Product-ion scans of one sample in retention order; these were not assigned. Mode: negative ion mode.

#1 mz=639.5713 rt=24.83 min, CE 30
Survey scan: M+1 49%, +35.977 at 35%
strong (>30%): 91.0210 93.0167 547.5462 619.5822
medium (5-30%): 285.3563 630.3719 524.1797 61.9874 623.5760 302.2424

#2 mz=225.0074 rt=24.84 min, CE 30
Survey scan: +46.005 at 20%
strong (>30%): 225.0074
medium (5-30%): 208.9761
weak (<5%): 68.9946 122.9060 124.0145 210.7963 150.8912 116.9790

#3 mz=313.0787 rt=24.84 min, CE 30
strong (>30%): 91.0211 280.9168
medium (5-30%): 59.0128 67.9999 90.9876 222.0974 275.0598 75.9389 122.1316 154.9596

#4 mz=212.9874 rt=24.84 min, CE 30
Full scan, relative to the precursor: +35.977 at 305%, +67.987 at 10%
strong (>30%): 128.0092
medium (5-30%): 168.9889
weak (<5%): 61.9873 145.0864 93.0335 118.9231 152.9854 124.9597 128.0352 137.1431

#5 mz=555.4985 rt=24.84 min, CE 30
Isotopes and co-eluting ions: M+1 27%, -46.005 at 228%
strong (>30%): 555.4976 93.0166 210.2390 91.0210 463.4513
medium (5-30%): 535.4924 133.0681 463.4159 445.4416
weak (<5%): 539.4732

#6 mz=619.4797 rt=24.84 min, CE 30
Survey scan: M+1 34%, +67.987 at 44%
strong (>30%): 229.7767 94.1062 73.9211 420.3836 175.9073 283.9038 83.0566

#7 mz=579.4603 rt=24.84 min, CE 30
strong (>30%): 59.0127 549.5621 91.0211 511.4719
medium (5-30%): 535.5441 164.9499 82.9745 61.9872 138.0736 286.9271

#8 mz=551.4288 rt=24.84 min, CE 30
strong (>30%): 59.0127 521.5297
medium (5-30%): 91.0208 483.4408 507.5108 503.9461 96.8662 500.8338 336.1957 100.9989

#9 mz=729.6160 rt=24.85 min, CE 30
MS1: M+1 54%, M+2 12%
strong (>30%): 683.6064 234.0824 275.0036 208.8609 161.0986 541.2374 279.2953 66.8979 517.7070 85.9483

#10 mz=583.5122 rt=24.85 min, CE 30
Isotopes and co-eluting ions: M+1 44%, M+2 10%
strong (>30%): 91.0210 93.0166 491.4827 213.0933
medium (5-30%): 563.5217 93.0004 133.0682 567.5121 527.6514 149.8970

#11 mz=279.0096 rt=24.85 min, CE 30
strong (>30%): 128.0092
medium (5-30%): 215.1149 243.1097 236.9166
weak (<5%): 276.1454 226.1107 226.2782 52.9333 193.9979 111.1346

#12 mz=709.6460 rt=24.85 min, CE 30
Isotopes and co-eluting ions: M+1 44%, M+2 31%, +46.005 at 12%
strong (>30%): 91.0209 52.9903 133.0678 480.5496 510.6699 376.4012 176.1322 202.1451 182.0502

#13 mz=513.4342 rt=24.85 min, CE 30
strong (>30%): 91.0210 421.4049
medium (5-30%): 93.0166 93.0002 223.8254 63.9837 431.0347 133.0322 260.7197 74.9895

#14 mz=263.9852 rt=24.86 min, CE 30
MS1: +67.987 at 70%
strong (>30%): 128.0092
weak (<5%): 61.9873 195.9968 150.8401 60.9413 74.9274 74.9605 170.9824

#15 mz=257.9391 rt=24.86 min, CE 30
strong (>30%): 257.9389
medium (5-30%): 128.0093
weak (<5%): 171.9553 103.8958 109.9882 143.1260 205.0486 113.0051 116.0067 187.9013

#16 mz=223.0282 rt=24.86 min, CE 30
strong (>30%): 223.0281
weak (<5%): 155.0011 162.8926 83.1053 158.0687 65.0821 66.0816 149.9741 56.0150 171.1963

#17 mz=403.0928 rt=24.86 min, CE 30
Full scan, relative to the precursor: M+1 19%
strong (>30%): 210.7732 115.9196 158.9747 100.9324 210.7858
medium (5-30%): 171.2125 236.0801 261.0926 224.9900 130.1542

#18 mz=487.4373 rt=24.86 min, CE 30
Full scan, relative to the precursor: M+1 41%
strong (>30%): 210.7618 210.7818
medium (5-30%): 210.8276 236.1230 75.9458 210.7960 174.0573 116.0559

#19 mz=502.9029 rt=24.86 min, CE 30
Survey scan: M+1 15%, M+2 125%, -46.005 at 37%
strong (>30%): 256.0781 57.9538 329.8531 426.4836

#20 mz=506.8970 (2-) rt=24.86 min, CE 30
strong (>30%): 210.5076 439.4161 210.5203
medium (5-30%): 284.9744 302.6075 302.9570 302.5873 104.6817 384.2143 854.1645

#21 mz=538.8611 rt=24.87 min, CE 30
strong (>30%): 59.0127 91.0209
medium (5-30%): 508.5180 420.1572 262.7487 430.9390 243.8960 157.9622

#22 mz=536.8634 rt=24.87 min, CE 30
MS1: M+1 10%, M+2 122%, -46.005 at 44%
strong (>30%): 59.0128 507.5133 91.0210 112.9848
medium (5-30%): 418.2043 215.7888 146.0367 212.7516 87.9355 125.1379

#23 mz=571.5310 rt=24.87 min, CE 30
strong (>30%): 91.0209 93.0003 165.0938 107.9263 237.2522 124.0361 195.9836 261.3239 304.8544

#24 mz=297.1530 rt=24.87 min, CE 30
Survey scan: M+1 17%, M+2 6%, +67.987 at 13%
strong (>30%): 297.1529
weak (<5%): 92.9269 281.0157 264.9837 102.9556 149.0087 95.0024 163.9564 241.2678 218.2465

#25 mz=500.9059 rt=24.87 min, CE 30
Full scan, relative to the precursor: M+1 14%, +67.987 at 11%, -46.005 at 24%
strong (>30%): 93.0166 483.3889 383.2485 65.0783 182.0203 103.0003 136.1280 276.2388 115.0542 181.9623

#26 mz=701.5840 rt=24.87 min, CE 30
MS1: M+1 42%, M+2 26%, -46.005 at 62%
strong (>30%): 211.7707
medium (5-30%): 345.3998 265.7831 293.1620 370.0620 455.4602 176.8011 261.7364 581.4899 196.8169

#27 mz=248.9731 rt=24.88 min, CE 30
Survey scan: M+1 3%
strong (>30%): 248.9731
weak (<5%): 112.9846 210.9077 154.9730

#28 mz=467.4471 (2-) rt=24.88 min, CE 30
strong (>30%): 467.4467
medium (5-30%): 423.4211 437.4360 87.0440 302.5964
weak (<5%): 285.9673 395.3901 421.4423 700.2774 423.3904

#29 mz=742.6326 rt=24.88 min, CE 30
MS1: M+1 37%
strong (>30%): 61.9872
weak (<5%): 479.2797 63.9172 169.9452 105.9650

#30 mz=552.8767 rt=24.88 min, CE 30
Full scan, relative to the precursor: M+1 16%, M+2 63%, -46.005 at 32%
strong (>30%): 91.0210 59.0128 537.4707 522.5338
medium (5-30%): 381.4061 392.0103 92.1054 139.1196 314.9453 187.8100

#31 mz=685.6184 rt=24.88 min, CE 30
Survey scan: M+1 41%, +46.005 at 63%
strong (>30%): 112.9846 662.0359 251.7184 409.3880 185.1854 135.0840 52.9251 97.9988 51.9957 69.9142

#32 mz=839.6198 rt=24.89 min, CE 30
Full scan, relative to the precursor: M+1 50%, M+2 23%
strong (>30%): 115.9196 158.9750 100.9325 139.0063
medium (5-30%): 634.8665 372.1203 742.3405 372.2072 332.7797 73.0112

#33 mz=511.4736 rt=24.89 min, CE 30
strong (>30%): 511.4726 210.7854 210.7983 495.4249 91.0210
medium (5-30%): 72.9920 59.0128 112.9699 214.9166 314.2835

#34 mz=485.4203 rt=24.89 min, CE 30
strong (>30%): 485.4199 93.0167 210.7905 210.7720 393.3750 91.0210
medium (5-30%): 465.4118 210.7564 343.7287 210.8060

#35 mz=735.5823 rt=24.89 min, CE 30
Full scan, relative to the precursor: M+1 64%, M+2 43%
strong (>30%): 213.0907 213.0779 91.0210 263.9350 520.7883 667.2285 138.9262
medium (5-30%): 73.0384 179.1082 212.1170

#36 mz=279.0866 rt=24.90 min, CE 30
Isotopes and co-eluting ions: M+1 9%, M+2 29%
strong (>30%): 128.0092
medium (5-30%): 215.1143 243.1096
weak (<5%): 236.9153 93.0974 269.7832 202.8949 76.0128

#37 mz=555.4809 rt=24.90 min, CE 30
strong (>30%): 93.0167 210.8074 463.4519 91.0210
medium (5-30%): 535.4904 133.0680 197.2281 252.9738 286.1210 76.9540

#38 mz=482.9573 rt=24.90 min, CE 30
strong (>30%): 59.0127 91.0209 452.4565
medium (5-30%): 467.3930 190.8444 233.9625 399.7697 103.0640 226.7374 251.2289

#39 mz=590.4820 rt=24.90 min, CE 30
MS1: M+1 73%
strong (>30%): 61.9873 112.9280 123.1469 326.6818 290.9985 210.2650 72.9738 225.0030 58.0323

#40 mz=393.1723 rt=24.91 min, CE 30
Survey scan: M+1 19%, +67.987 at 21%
strong (>30%): 325.1844
medium (5-30%): 210.2586 303.8476 325.2061 98.0013 296.1093 74.9417
weak (<5%): 159.9001 61.0923 298.0667

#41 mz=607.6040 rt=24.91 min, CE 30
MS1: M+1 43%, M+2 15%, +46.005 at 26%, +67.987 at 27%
strong (>30%): 607.6022 59.0127 91.0211
medium (5-30%): 577.5948 563.5750 338.1137 61.9873 243.1890 571.8625 410.7488

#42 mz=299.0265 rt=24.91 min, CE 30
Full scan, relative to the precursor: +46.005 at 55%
strong (>30%): 299.0267 282.9949
medium (5-30%): 94.9238 159.0751 93.0065 62.0202 244.0314

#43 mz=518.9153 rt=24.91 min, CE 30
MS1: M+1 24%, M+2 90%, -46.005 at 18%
strong (>30%): 249.9327 172.0467 159.2036 61.0163 71.9180

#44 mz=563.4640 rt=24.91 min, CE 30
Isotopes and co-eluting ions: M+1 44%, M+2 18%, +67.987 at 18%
strong (>30%): 495.4770 59.0127 364.0960 350.8490 281.7128 74.9534 171.1122 282.9289

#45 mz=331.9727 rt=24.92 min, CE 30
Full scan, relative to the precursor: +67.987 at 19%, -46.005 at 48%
strong (>30%): 128.0092 217.9792
medium (5-30%): 213.9699 195.9970 112.9845 173.1685
weak (<5%): 304.1523 233.9239 231.7687 238.1340

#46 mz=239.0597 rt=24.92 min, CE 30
strong (>30%): 223.0280 102.9558
medium (5-30%): 195.1386 213.9679 91.0210
weak (<5%): 128.0092 112.9847 154.0631 210.8712 53.0400

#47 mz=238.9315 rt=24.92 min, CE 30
strong (>30%): 223.0280 102.9557
medium (5-30%): 195.1387 91.0208
weak (<5%): 154.0625 180.9074 50.9967

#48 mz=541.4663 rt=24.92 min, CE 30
strong (>30%): 91.0209 449.4359
medium (5-30%): 93.0165 93.0002 101.0375 133.0323 322.0996 55.9419 521.4779 345.2076

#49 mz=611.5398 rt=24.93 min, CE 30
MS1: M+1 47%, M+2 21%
strong (>30%): 93.0167 91.0211 519.5149 133.0681
medium (5-30%): 595.5477 91.0239 354.6855 187.9804 591.5555 384.1616

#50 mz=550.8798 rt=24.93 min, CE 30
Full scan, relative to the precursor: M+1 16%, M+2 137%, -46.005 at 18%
strong (>30%): 59.0127 521.5284 483.3086 91.0211 205.1212 241.8197 229.8108 68.9401 460.4637 379.3880

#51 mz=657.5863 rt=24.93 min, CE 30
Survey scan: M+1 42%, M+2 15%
strong (>30%): 112.9847 360.7595 455.4384 332.0403 590.2424 343.4066 311.1601

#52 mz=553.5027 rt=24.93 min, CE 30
strong (>30%): 91.0210 537.4711
medium (5-30%): 74.9897 93.0002 112.9893 364.4304 545.4728 149.8742 156.1553

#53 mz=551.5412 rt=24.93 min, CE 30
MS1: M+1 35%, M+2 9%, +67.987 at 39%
strong (>30%): 210.8722 551.5402 59.0127
medium (5-30%): 521.5301 483.4392 507.5146 91.0211 451.6935 353.4077 411.8001

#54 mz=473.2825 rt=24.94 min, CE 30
strong (>30%): 473.2825
weak (<5%): 181.9299 186.1212 391.3543 204.2088

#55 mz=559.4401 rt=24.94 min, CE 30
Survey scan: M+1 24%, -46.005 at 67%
strong (>30%): 301.0298 123.1365 100.0672 259.2394 273.9904 162.1657

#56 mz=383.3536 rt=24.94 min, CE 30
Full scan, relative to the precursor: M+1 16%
strong (>30%): 210.2478 383.3538 59.0128 210.2352
medium (5-30%): 325.1841 337.3465 255.8652 112.9844 134.9344 362.9576

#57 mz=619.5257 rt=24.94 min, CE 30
strong (>30%): 210.2429 210.2248 210.2606
medium (5-30%): 150.9879 502.3741 551.5421 356.3712 361.4483 414.5047 210.1161

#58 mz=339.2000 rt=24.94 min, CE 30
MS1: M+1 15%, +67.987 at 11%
strong (>30%): 339.1999
medium (5-30%): 211.9539
weak (<5%): 211.9418 234.2008 128.0090 246.8051 55.9205 72.9481

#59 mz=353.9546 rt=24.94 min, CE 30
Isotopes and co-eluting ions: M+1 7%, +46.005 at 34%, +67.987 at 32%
strong (>30%): 217.9792
medium (5-30%): 210.2273 106.9852 210.2152 210.2079
weak (<5%): 285.9670 97.9882 50.0610 174.0696 134.8394

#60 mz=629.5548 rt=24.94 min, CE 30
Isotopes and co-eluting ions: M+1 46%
strong (>30%): 210.2459
medium (5-30%): 210.2274 299.7176 478.9381 521.1770 62.9498 415.7411 186.8182 188.9637 159.9574

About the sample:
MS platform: Thermo Q Exactive HF-X Orbitrap
Study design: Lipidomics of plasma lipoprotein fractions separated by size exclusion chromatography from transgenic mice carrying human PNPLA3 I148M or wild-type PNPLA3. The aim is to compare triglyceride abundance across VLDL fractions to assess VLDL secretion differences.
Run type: pooled QC
Method: reversed phase C30, polarity switching
Run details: sec fraction: QC Pool; sample source: Plasma VLDL Fraction; material: Blood (plasma)
Title: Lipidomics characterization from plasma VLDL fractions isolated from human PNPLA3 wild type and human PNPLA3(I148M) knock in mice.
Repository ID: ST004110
